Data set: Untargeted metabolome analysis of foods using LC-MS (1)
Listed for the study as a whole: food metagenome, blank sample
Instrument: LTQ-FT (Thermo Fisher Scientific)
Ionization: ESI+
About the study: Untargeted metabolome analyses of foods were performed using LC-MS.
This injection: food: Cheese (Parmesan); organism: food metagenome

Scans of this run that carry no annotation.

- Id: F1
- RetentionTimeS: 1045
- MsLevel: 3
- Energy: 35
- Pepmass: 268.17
m/z 212.1154, intensity 100
m/z 252.1322, intensity 4
//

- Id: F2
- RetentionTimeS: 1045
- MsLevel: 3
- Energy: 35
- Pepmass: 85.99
m/z 68.8262, intensity 100
//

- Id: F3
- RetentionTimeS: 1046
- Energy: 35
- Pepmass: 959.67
m/z 592.9598, intensity 87
m/z 787.2908, intensity 22
m/z 809.9206, intensity 29
m/z 826.0563, intensity 100
m/z 861.8591, intensity 37
m/z 923.1682, intensity 48
//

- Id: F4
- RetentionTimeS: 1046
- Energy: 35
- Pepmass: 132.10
m/z 85.9019, intensity 100
//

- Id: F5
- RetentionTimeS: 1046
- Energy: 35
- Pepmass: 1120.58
m/z 895.0781, intensity 100
//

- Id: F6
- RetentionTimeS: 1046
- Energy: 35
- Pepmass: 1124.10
m/z 800.1603, intensity 100
//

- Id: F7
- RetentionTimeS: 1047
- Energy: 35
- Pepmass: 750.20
m/z 545.3528, intensity 86
m/z 621.4706, intensity 42
m/z 634.4056, intensity 61
m/z 691.6870, intensity 100
//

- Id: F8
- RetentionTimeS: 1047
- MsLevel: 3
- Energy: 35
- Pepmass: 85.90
m/z 68.8829, intensity 100
//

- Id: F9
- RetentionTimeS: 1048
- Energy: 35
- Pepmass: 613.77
m/z 368.0261, intensity 41
m/z 495.3125, intensity 100
m/z 568.3724, intensity 62
//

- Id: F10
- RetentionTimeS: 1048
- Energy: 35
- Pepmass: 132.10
m/z 85.8972, intensity 100
//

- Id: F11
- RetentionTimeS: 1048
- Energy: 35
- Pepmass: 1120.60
m/z 1084.0911, intensity 100
//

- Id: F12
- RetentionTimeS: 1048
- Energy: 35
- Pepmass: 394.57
m/z 250.2234, intensity 12
m/z 263.8317, intensity 9
m/z 276.1092, intensity 27
m/z 277.3204, intensity 91
m/z 287.9498, intensity 35
m/z 294.0046, intensity 18
m/z 303.1240, intensity 9
m/z 304.1158, intensity 100
m/z 305.1279, intensity 47
m/z 306.3057, intensity 29
m/z 313.3634, intensity 17
m/z 314.1785, intensity 16
m/z 322.3327, intensity 42
m/z 331.0544, intensity 11
m/z 333.3750, intensity 8
m/z 336.2033, intensity 27
m/z 337.1185, intensity 6
m/z 349.0903, intensity 17
m/z 350.3521, intensity 53
m/z 359.0194, intensity 10
m/z 376.2614, intensity 7
m/z 377.2819, intensity 21
//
